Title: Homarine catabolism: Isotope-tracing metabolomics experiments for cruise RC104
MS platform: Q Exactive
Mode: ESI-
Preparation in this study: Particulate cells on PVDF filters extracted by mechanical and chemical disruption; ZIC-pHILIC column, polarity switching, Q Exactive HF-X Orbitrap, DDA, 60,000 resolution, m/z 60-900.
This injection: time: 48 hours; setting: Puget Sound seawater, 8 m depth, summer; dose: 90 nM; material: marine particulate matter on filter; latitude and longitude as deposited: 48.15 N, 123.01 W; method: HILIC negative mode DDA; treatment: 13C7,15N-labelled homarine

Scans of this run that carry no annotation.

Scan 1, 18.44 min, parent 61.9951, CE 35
large (above 40% of base peak): 61.987 | medium (10-40%): 61.995 | small (below 10%): 60.992

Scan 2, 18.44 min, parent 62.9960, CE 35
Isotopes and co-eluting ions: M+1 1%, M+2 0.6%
large (above 40% of base peak): 62.996

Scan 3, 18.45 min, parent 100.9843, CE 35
large (above 40% of base peak): 56.995, 74.993, 58.029, 60.992 | medium (10-40%): 59.022, 53.069

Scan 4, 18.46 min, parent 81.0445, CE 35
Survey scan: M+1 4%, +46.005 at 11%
large (above 40% of base peak): 81.044 | medium (10-40%): 65.013 | small (below 10%): 64.018, 78.958

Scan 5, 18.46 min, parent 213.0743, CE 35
large (above 40% of base peak): 213.078 | medium (10-40%): 64.969, 149.115 | small (below 10%): 63.961, 147.100, 142.004, 141.000, 136.043, 92.049, 93.053, 157.015, 137.046, 148.112, 65.968, 156.012, 146.097, 66.965, 134.027

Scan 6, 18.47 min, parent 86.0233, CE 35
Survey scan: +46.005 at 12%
large (above 40% of base peak): 86.023 | small (below 10%): 69.726, 75.139, 68.013, 70.656, 62.683, 53.913, 69.696, 62.171

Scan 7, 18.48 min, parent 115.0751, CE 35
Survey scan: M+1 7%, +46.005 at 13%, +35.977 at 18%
large (above 40% of base peak): 115.075, 74.993 | medium (10-40%): 73.039, 71.049 | small (below 10%): 71.013, 59.013, 89.013, 97.930, 76.048, 76.051

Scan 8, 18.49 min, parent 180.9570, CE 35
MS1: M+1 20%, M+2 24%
large (above 40% of base peak): 74.993, 140.964 | medium (10-40%): 158.975 | small (below 10%): 180.957, 154.040, 75.993

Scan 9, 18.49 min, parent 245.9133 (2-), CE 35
large (above 40% of base peak): 232.923, 74.992, 219.934, 233.424 | medium (10-40%): 220.434, 254.929, 241.441, 338.895, 75.993, 219.944, 228.949, 241.941 | small (below 10%): 237.650, 276.925, 63.635, 61.599, 412.347, 278.017, 273.739, 254.503, 94.999, 316.686

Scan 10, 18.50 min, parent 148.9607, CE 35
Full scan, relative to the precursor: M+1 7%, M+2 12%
large (above 40% of base peak): 148.961, 74.993 | small (below 10%): 106.040, 75.993

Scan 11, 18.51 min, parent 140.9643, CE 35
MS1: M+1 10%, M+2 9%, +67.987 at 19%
large (above 40% of base peak): 74.993 | small (below 10%): 63.961

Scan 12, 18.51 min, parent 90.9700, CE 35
large (above 40% of base peak): 90.970 | small (below 10%): 74.989, 50.002, 64.018, 69.981, 64.918

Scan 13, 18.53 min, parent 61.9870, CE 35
large (above 40% of base peak): 61.987 | medium (10-40%): 61.995 | small (below 10%): 60.992

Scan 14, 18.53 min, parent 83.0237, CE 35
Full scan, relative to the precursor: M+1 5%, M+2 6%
large (above 40% of base peak): 83.024 | small (below 10%): 65.013, 68.000

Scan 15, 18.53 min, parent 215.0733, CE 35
large (above 40% of base peak): 215.074 | medium (10-40%): 66.965, 148.961, 149.115, 65.957 | small (below 10%): 147.100, 174.940, 144.000, 142.996, 93.053, 144.008, 192.951, 92.049, 138.038, 74.992, 159.011, 132.983, 158.007, 139.042, 188.953, 64.969, 63.961

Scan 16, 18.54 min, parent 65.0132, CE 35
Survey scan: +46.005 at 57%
large (above 40% of base peak): 65.013 | small (below 10%): 64.005, 64.969

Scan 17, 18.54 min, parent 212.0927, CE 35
large (above 40% of base peak): 64.969, 148.112, 63.961, 141.000 | medium (10-40%): 146.096, 92.049, 136.043, 156.011 | small (below 10%): 93.033, 134.027

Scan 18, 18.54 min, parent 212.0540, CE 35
large (above 40% of base peak): 64.969, 148.112, 63.961 | medium (10-40%): 141.000, 146.096, 92.049, 136.043, 156.011 | small (below 10%): 93.033, 134.027

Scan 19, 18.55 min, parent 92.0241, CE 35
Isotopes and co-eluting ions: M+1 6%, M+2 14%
large (above 40% of base peak): 65.013, 92.024 | small (below 10%): 50.002, 51.006

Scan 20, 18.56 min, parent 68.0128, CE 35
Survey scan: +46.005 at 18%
large (above 40% of base peak): 68.013 | medium (10-40%): 50.002 | small (below 10%): 65.997

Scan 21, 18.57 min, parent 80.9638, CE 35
large (above 40% of base peak): 80.964 | medium (10-40%): 65.013 | small (below 10%): 64.018, 72.894

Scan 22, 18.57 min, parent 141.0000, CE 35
large (above 40% of base peak): 74.993 | small (below 10%): 141.000, 63.961, 75.993

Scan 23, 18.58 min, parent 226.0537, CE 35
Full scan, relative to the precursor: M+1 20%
large (above 40% of base peak): 156.011, 57.033, 226.054 | medium (10-40%): 141.000 | small (below 10%): 92.049, 74.993, 219.899, 93.033, 63.961, 199.062, 212.943

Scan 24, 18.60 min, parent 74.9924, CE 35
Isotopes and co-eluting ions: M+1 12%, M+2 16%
large (above 40% of base peak): 74.993

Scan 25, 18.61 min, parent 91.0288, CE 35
large (above 40% of base peak): 91.029 | medium (10-40%): 74.989, 50.002 | small (below 10%): 64.018, 65.013, 59.966, 54.949, 75.961

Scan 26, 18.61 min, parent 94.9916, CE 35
large (above 40% of base peak): 76.969 | medium (10-40%): 94.992

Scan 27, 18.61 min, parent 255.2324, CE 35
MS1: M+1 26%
large (above 40% of base peak): 255.233 | small (below 10%): 241.923, 74.992, 148.961, 172.976, 214.933, 215.944, 228.933, 228.944, 232.943, 241.910, 207.948, 241.935, 174.940, 250.939, 242.921

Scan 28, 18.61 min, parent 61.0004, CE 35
large (above 40% of base peak): 60.992

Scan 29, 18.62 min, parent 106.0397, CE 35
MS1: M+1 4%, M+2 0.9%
large (above 40% of base peak): 106.040 | medium (10-40%): 65.013, 64.018 | small (below 10%): 79.029

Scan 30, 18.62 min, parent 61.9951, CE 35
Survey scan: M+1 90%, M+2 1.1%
large (above 40% of base peak): 61.987 | medium (10-40%): 61.995 | small (below 10%): 60.992

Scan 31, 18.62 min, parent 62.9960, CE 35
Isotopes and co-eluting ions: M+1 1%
large (above 40% of base peak): 62.996

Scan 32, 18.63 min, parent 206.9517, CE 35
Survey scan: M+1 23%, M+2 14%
large (above 40% of base peak): 206.952 | small (below 10%): 132.983, 74.993

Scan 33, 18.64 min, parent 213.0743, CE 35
large (above 40% of base peak): 213.078 | medium (10-40%): 64.969, 149.115 | small (below 10%): 63.961, 147.100, 142.004, 141.000, 93.053, 136.043, 92.049, 157.015, 156.011, 137.046, 65.968, 148.112, 146.096, 66.965

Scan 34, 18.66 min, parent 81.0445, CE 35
large (above 40% of base peak): 81.044 | medium (10-40%): 65.013 | small (below 10%): 64.018, 78.958

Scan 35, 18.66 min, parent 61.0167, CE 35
large (above 40% of base peak): 60.992

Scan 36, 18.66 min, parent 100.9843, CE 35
large (above 40% of base peak): 74.993, 56.995, 58.029 | medium (10-40%): 60.992, 73.054, 57.033, 70.007

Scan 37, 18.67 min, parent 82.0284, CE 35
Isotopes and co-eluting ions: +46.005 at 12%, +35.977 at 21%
large (above 40% of base peak): 82.029 | medium (10-40%): 65.997 | small (below 10%): 64.018, 66.008, 66.017, 73.043

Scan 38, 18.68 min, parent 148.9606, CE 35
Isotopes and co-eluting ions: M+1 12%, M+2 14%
large (above 40% of base peak): 148.961, 74.993 | small (below 10%): 106.040

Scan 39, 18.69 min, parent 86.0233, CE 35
large (above 40% of base peak): 86.023 | small (below 10%): 61.535, 66.816

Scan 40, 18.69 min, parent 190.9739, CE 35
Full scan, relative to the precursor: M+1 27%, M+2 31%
large (above 40% of base peak): 190.974 | medium (10-40%): 164.938 | small (below 10%): 90.970, 150.958, 132.983, 111.007, 74.992, 76.990, 164.045, 172.964, 148.961, 108.055, 134.981, 81.044, 168.960, 150.066, 105.045, 121.039

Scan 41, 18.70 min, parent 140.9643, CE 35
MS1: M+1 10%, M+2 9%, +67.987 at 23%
large (above 40% of base peak): 74.993 | small (below 10%): 63.961

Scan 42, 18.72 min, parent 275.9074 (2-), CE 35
large (above 40% of base peak): 249.912, 249.966, 236.922 | medium (10-40%): 262.917, 249.928, 250.412, 209.950, 271.907, 223.932, 253.913, 262.903, 74.992, 222.112, 240.923, 249.430 | small (below 10%): 444.799, 275.908, 236.938, 250.428, 68.197, 235.923, 51.216

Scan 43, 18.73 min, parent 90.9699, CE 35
large (above 40% of base peak): 90.970 | small (below 10%): 74.989, 50.002, 64.018, 61.953

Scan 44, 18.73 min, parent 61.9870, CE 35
large (above 40% of base peak): 61.987, 61.995 | small (below 10%): 60.992

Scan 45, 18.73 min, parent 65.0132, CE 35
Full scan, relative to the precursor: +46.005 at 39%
large (above 40% of base peak): 65.013 | small (below 10%): 64.005, 64.969

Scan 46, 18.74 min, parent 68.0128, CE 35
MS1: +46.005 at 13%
large (above 40% of base peak): 68.013 | medium (10-40%): 50.002 | small (below 10%): 65.997

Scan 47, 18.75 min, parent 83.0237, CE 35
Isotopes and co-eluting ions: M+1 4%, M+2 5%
large (above 40% of base peak): 83.024 | small (below 10%): 65.013, 65.997

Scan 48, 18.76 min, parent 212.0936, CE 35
large (above 40% of base peak): 64.969, 148.112, 63.961, 141.000 | medium (10-40%): 146.096, 92.049, 136.043, 156.012 | small (below 10%): 93.033, 134.027

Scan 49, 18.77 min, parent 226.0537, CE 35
large (above 40% of base peak): 156.011, 57.033, 226.054 | medium (10-40%): 141.001 | small (below 10%): 92.049, 74.992, 199.061, 93.033, 219.898, 63.961, 219.910

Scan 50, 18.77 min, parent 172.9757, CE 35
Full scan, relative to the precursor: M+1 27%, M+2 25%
large (above 40% of base peak): 132.983, 172.976, 74.993 | medium (10-40%): 90.970, 154.959, 132.056 | small (below 10%): 154.947, 146.035, 65.013, 119.024, 133.984, 91.029, 146.071, 131.081, 67.029, 81.044, 131.036, 106.040

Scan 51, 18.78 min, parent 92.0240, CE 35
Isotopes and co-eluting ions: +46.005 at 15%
large (above 40% of base peak): 65.013, 92.024 | small (below 10%): 50.002, 65.997, 75.989

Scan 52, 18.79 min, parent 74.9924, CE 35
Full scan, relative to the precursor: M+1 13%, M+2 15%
large (above 40% of base peak): 74.993

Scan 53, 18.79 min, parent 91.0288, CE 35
large (above 40% of base peak): 91.029 | medium (10-40%): 74.990, 50.002 | small (below 10%): 64.018, 59.966, 65.013, 72.938

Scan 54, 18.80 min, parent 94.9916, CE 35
large (above 40% of base peak): 76.969 | medium (10-40%): 94.992

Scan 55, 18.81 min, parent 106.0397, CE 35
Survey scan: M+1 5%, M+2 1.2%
large (above 40% of base peak): 106.040 | medium (10-40%): 65.013, 64.018 | small (below 10%): 79.029, 73.894

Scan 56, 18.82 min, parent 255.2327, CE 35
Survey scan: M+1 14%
large (above 40% of base peak): 255.233 | small (below 10%): 241.923, 74.993, 148.961, 172.976, 228.933, 215.943, 214.933, 242.923, 188.953, 76.990, 241.935, 228.945, 241.912, 216.942, 232.943, 153.083, 174.941, 229.943, 166.944, 192.950, 203.952

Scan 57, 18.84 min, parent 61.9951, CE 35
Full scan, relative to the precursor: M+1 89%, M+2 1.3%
large (above 40% of base peak): 61.987 | medium (10-40%): 61.995 | small (below 10%): 60.992

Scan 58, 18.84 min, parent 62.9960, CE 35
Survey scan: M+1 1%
large (above 40% of base peak): 62.996 | small (below 10%): 60.992

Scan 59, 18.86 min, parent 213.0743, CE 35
large (above 40% of base peak): 213.078 | medium (10-40%): 64.969, 149.115, 63.961 | small (below 10%): 147.100, 142.004, 141.000, 93.053, 92.049, 136.043, 157.015, 137.046, 156.011, 65.968, 148.112, 146.097, 94.037, 66.965

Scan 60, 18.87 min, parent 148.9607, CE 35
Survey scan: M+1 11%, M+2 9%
large (above 40% of base peak): 148.961, 74.993 | small (below 10%): 106.040, 90.970, 75.993

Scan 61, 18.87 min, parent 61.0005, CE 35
large (above 40% of base peak): 60.992

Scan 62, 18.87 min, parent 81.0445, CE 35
large (above 40% of base peak): 81.045 | medium (10-40%): 65.013 | small (below 10%): 64.018, 77.072, 69.891, 72.964, 67.010

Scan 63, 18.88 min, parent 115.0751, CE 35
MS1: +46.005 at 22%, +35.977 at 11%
large (above 40% of base peak): 115.075, 74.992 | medium (10-40%): 73.039, 71.049, 71.013 | small (below 10%): 75.908, 89.013, 50.981
